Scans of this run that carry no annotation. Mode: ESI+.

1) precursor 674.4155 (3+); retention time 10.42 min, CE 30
177.1121 100
674.4154 74
669.0743 51
221.1387 45
668.7399 41
199.1254 26
251.6648 24
669.4075 23
229.6520 21
258.6545 19
273.6784 18
243.1510 17
155.0991 17
147.0652 16
175.0963 15
265.1647 15
146.0939 14
207.6387 13
280.6683 13
236.6402 12
870.5258 12
235.1181 12
191.0914 11
893.0372 11
283.1745 11
302.6802 10
915.0568 10
295.6920 10

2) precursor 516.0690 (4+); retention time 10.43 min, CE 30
177.1121 100
221.1386 55
199.1252 43
155.0990 26
243.1516 23
146.0938 20
265.1647 16
168.1069 13
221.6403 12
283.1751 11
199.6271 9
175.0966 8
178.1152 8
164.1045 7
177.6139 7
327.2010 7
190.1197 6
243.6530 6
309.1910 6
371.2274 6
229.6518 5
155.6010 5
353.2168 5
251.6644 5
207.6386 4
153.5991 4

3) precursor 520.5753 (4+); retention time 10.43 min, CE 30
177.1122 100
221.1386 60
199.1253 38
237.0760 36
243.1516 28
155.0991 25
193.0497 17
265.1646 17
146.0938 15
238.0792 13
229.6520 12
251.6648 11
283.1751 10
221.6403 10
168.1069 10
175.0966 10
281.1021 9
207.6387 8
327.2013 8
243.6530 7
270.8400 7
149.0233 7
353.2175 7
309.1911 7
164.1044 7
256.1639 6
199.6269 6
784.4919 6

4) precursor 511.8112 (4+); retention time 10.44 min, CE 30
177.1123 100
221.1387 44
199.1255 39
155.0992 30
146.0939 23
243.1518 16
237.0762 16
168.1072 14
283.1755 12
164.1046 12
193.0496 10
175.0966 10
265.1650 10
327.2017 9
281.1021 8
199.6269 8
221.6404 7
178.1157 7
371.2287 6
238.0799 6
190.1199 5
149.0237 5
177.6143 5
155.6008 5
415.2536 5
282.1061 5
309.1919 4
353.2174 4

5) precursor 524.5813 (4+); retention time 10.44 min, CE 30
177.1123 100
221.1387 56
193.0498 54
237.0762 42
199.1253 36
243.1519 22
155.0992 22
229.6519 18
265.1649 18
251.6650 17
149.0234 16
146.0939 14
207.6388 13
273.6779 13
270.8407 12
285.5160 12
221.6405 11
283.1752 10
175.0963 10
309.1916 9
327.2019 8
295.6914 8
256.1647 8
353.2183 8
164.1043 8
635.3909 8
199.6272 8
178.1155 6

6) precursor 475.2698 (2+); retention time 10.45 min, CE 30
110.0363 100
89.0598 71
133.0859 37
193.0497 27
281.1021 26
325.1287 22
458.2449 20
369.1542 15
237.0759 14
88.0233 14
317.1602 13
177.1121 12
295.1467 12
87.0442 11
339.1729 10
110.5379 10
413.1806 9
149.0235 9
466.7568 8
273.1332 8
325.6735 8
176.0757 8
103.0393 7
347.6866 7
73.0289 6
458.7443 6
251.1207 5
265.0706 5

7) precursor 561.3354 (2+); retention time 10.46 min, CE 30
89.0598 100
561.3363 71
133.0860 64
87.0442 34
177.1122 24
205.1074 17
243.6494 10
117.0545 9
221.1387 9
524.8290 9
265.6620 8
538.8250 8
102.0673 7
117.0910 7
251.6656 7
131.0707 7
80.0547 7
237.0756 6
103.0391 6
161.0811 5
124.0807 5
97.4254 5
516.3159 5
287.6755 5
199.1249 5
175.0971 5
856.5121 5
229.6522 4

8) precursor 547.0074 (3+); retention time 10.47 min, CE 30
133.0859 100
177.1121 46
221.1386 28
199.1254 18
205.1072 14
243.1516 12
229.6520 12
155.0991 11
251.6647 11
124.0806 11
243.6500 10
532.3358 9
273.6778 9
117.0910 9
532.0010 9
131.0702 8
526.3257 8
265.1642 7
146.0938 7
265.6629 7
193.0497 6
221.6391 6
526.6613 6
207.6387 6
679.4163 6
723.4408 6
541.6666 5
175.0964 5

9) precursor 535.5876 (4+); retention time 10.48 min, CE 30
177.1123 100
221.1388 57
199.1254 38
243.1518 30
229.6520 20
155.0991 19
265.1649 18
251.6648 15
283.1758 10
207.6392 10
221.6405 10
168.1069 9
273.6783 9
175.0966 9
309.1912 8
199.6271 7
327.2023 7
285.5154 7
353.2170 7
300.1911 7
270.8405 7
295.6920 7
256.1646 6
178.1159 6
243.6529 6
679.4153 5
239.1495 5
164.1043 5

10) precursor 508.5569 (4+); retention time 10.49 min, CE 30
177.1123 100
221.1388 53
237.0761 48
193.0495 42
199.1254 37
243.1518 27
146.0941 27
155.0992 23
175.0970 20
265.1649 20
168.1069 15
190.1201 12
149.0236 12
235.1172 11
221.6405 11
283.1756 10
164.1049 10
178.1155 9
147.0651 8
199.6274 8
327.2020 8
191.0921 8
309.1910 7
219.1234 7
212.1338 7
206.1153 6
229.6516 6
251.6655 6

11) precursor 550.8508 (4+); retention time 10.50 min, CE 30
177.1123 100
221.1388 58
199.1254 40
243.1518 28
251.6651 24
265.1648 21
229.6521 21
155.0990 20
273.6783 18
285.5157 17
546.8461 15
300.1916 14
542.5903 14
295.6917 11
207.6393 11
542.3380 11
283.1757 11
270.8406 10
542.8376 10
221.6400 10
309.1907 10
175.0966 10
314.8671 10
168.1068 9
547.0942 9
199.6270 9
353.2173 9
256.1636 8

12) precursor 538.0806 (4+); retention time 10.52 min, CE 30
177.1123 100
221.1387 59
199.1254 42
243.1517 26
155.0991 25
265.1647 16
283.1754 12
168.1070 11
221.6402 10
229.6520 10
175.0964 9
199.6272 8
327.2019 8
164.1043 8
251.6649 7
309.1912 7
178.1155 6
190.1198 6
177.6136 6
207.6387 5
353.2183 5
243.6536 5
371.2289 5
273.6781 4
415.2533 4
256.1647 4

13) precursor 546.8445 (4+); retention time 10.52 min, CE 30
177.1123 100
221.1387 62
193.0497 39
199.1254 38
237.0760 38
243.1517 30
229.6520 25
155.0990 20
251.6648 20
265.1650 18
273.6779 14
207.6388 13
283.1756 12
221.6401 11
285.5159 10
243.6527 10
175.0966 9
353.2178 9
300.1911 9
270.8401 8
309.1910 8
295.6914 8
635.3892 8
679.4164 8
327.2028 7
164.1047 7
541.3327 7
314.8670 7

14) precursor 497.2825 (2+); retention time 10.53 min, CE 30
110.0363 100
89.0598 81
133.0859 46
281.1021 26
193.0497 22
325.1285 19
87.0442 17
480.2569 17
73.0289 14
177.1122 13
103.0390 13
369.1546 13
237.0759 13
88.0232 11
488.7697 11
110.5379 11
339.1734 9
317.1600 8
149.0234 8
480.7582 8
369.6995 8
295.1466 8
347.6863 7
273.1335 7
361.1856 6
176.0757 6
413.1803 6
489.2712 6

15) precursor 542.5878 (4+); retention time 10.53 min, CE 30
177.1123 100
221.1389 64
199.1254 41
243.1517 31
155.0991 22
265.1650 21
229.6520 18
237.0761 14
251.6648 13
221.6404 13
175.0967 11
207.6390 10
168.1069 10
281.1025 9
283.1753 9
270.8403 9
273.6781 9
327.2014 8
353.2176 8
193.0496 8
199.6273 8
309.1912 7
285.5161 7
243.6528 7
164.1044 6
178.1158 6
238.0793 6
282.1057 6

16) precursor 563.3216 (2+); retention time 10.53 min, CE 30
237.0759 100
193.0496 76
89.0598 68
133.0859 43
149.0235 19
110.0363 17
177.1122 14
87.0442 14
872.5417 10
554.8092 9
238.0793 9
281.1021 8
221.1386 7
194.0531 6
102.0676 5
80.0548 5
555.3109 4

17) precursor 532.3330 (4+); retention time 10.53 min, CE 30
177.1122 100
221.1386 51
237.0759 48
199.1252 36
281.1025 31
193.0496 28
155.0991 20
243.1513 19
251.6652 17
175.0966 17
229.6518 14
265.1648 14
236.6411 12
149.0234 12
258.6543 11
283.1752 11
280.6675 11
168.1071 10
147.0651 10
235.1176 9
273.6776 9
178.1156 9
207.6389 8
528.3263 8
191.0914 8
302.6806 8
523.8195 7
327.2011 7

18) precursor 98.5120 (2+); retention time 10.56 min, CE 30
81.0701 100
67.8415 54
79.0545 29
57.9354 26
67.8455 21
55.0548 20
72.9376 19
87.0039 16
113.9637 16
131.9740 11
56.0503 9
71.0498 9
76.9750 9
71.8548 9
85.2068 9
70.0653 9
81.8924 8
125.1569 8
181.7566 8
55.9352 7

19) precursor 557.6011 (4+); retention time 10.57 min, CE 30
177.1123 100
221.1387 63
199.1254 39
243.1517 28
251.6647 24
229.6521 22
155.0992 19
265.1649 15
273.6783 14
207.6387 14
285.5157 13
283.1750 12
270.8406 12
221.6402 9
300.1910 9
295.6919 9
175.0966 9
256.1641 8
353.2176 8
199.6270 8
243.6537 7
309.1913 7
178.1155 7
327.2012 7
679.4208 7
164.1044 6
168.1071 6
314.8661 6

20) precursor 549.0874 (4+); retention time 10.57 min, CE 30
177.1123 100
221.1388 64
199.1254 49
243.1518 29
155.0992 26
237.0761 25
193.0497 24
265.1649 18
168.1070 13
283.1755 11
175.0966 10
238.0796 9
229.6523 9
327.2015 8
199.6272 8
221.6405 8
164.1045 8
190.1199 7
194.0531 7
178.1154 7
251.6641 6
353.2171 6
371.2280 6
243.6520 6
309.1927 6
207.6388 5
219.1229 5
177.6144 4

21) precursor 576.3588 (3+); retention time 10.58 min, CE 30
133.0859 100
177.1122 45
193.0497 34
237.0760 25
221.1387 22
561.3521 14
205.1074 14
243.1517 12
199.1253 12
229.6520 11
124.0807 11
576.3587 11
561.6875 10
251.6649 10
149.0235 9
131.0704 8
273.6780 8
265.6632 8
243.6500 8
155.0991 8
146.0939 8
570.6843 7
555.6760 7
265.1649 7
767.4689 6
207.6388 6
723.4427 6
175.0966 6

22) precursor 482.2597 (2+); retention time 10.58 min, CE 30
110.0363 100
89.0598 53
193.0497 33
103.0390 32
133.0859 26
281.1022 22
237.0759 19
325.1282 18
87.0442 16
149.0235 13
110.5380 12
369.1550 12
88.0232 12
347.6862 10
339.1724 9
67.8660 9
177.1127 8
176.0760 7
103.0752 7
317.1589 6
310.6488 6
369.6995 6
73.0289 6
465.2328 6
295.1467 5
413.1781 5
198.0891 5
473.7477 5

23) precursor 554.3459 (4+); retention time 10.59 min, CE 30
177.1123 100
237.0761 66
221.1388 57
199.1254 34
281.1024 27
193.0498 24
243.1516 23
155.0991 19
265.1649 17
175.0966 17
251.6650 16
229.6522 15
207.6390 12
872.5403 11
221.6401 11
550.3387 10
283.1753 10
273.6783 10
199.6271 9
168.1072 8
178.1156 8
258.6546 8
327.2009 8
191.0917 8
545.8336 8
295.6924 7
280.6673 7
235.1180 7

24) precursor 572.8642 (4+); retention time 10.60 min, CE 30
177.1123 100
221.1388 56
199.1254 38
564.6026 22
243.1517 22
229.6521 20
568.8589 19
251.6649 19
564.3536 16
568.6094 16
273.6780 15
295.6913 15
265.1648 15
207.6386 13
270.8404 13
285.5161 13
564.8528 12
569.1105 12
175.0968 11
314.8670 10
283.1754 10
300.1914 9
256.1642 9
309.1916 9
199.6273 9
168.1069 8
327.2020 8
305.8665 8

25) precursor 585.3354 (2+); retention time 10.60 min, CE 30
193.0497 100
237.0760 96
89.0598 84
133.0859 50
149.0235 26
177.1123 18
87.0442 17
110.0363 17
576.8228 12
221.1388 10
916.5696 9
238.0794 8
194.0532 8
281.1024 7
585.3365 7
102.0676 6
325.1285 5
229.6519 5
960.5970 5
199.1257 4
124.0808 4
577.3248 4
117.0910 4

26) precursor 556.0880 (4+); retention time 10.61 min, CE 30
177.1122 100
221.1386 50
199.1253 42
155.0991 33
243.1515 17
168.1069 15
265.1649 12
283.1750 10
175.0965 10
327.2012 9
164.1045 9
221.6405 9
190.1199 7
199.6270 7
371.2280 6
177.6140 6
309.1915 6
178.1156 6
237.0764 6
415.2539 5
155.6011 5
193.0496 5
239.1495 4
219.1229 4
459.2815 4

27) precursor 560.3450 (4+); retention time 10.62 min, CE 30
177.1122 100
221.1387 65
199.1254 49
155.0991 28
243.1517 27
265.1646 16
283.1754 12
168.1071 12
221.6404 11
175.0965 10
164.1044 10
229.6523 10
199.6272 9
177.6140 8
178.1154 7
251.6650 7
327.2016 7
243.6530 7
309.1917 7
190.1198 7
415.2526 5
155.6009 5
371.2281 5
207.6386 5
353.2173 5
273.6769 4
270.8401 4
239.1496 4

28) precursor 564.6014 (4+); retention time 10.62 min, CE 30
177.1122 100
221.1388 69
199.1254 44
243.1518 33
155.0991 26
229.6521 20
265.1645 20
251.6648 15
237.0761 13
175.0967 12
207.6391 11
168.1069 11
221.6401 11
273.6783 11
283.1754 10
193.0495 10
270.8407 10
243.6529 8
309.1920 8
353.1237 8
353.2175 8
199.6272 8
281.1024 8
285.5160 7
327.2014 7
164.1047 6
190.1204 6
256.1642 6

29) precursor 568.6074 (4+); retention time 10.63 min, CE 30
237.0759 100
177.1122 40
193.0496 31
221.1385 23
199.1251 14
238.0795 13
243.1513 10
229.6519 8
265.1651 7
251.6652 7
281.1019 6
175.0963 5
283.1757 5
273.6779 5
295.6911 4
221.6402 4

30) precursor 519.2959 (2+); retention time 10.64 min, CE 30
110.0363 100
89.0598 99
133.0859 62
87.0442 33
103.0390 30
73.0289 27
281.1022 23
193.0497 23
177.1123 22
325.1285 18
237.0756 17
88.0232 14
510.7840 13
369.1542 12
502.2700 11
102.0674 11
80.0548 11
110.5379 11
149.0237 9
295.1477 8
131.0703 8
413.1799 7
369.6977 7
221.1376 7
176.0759 6
511.2850 6
339.1743 6
317.1604 6

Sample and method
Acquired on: Thermo Scientific Q Exactive Plus
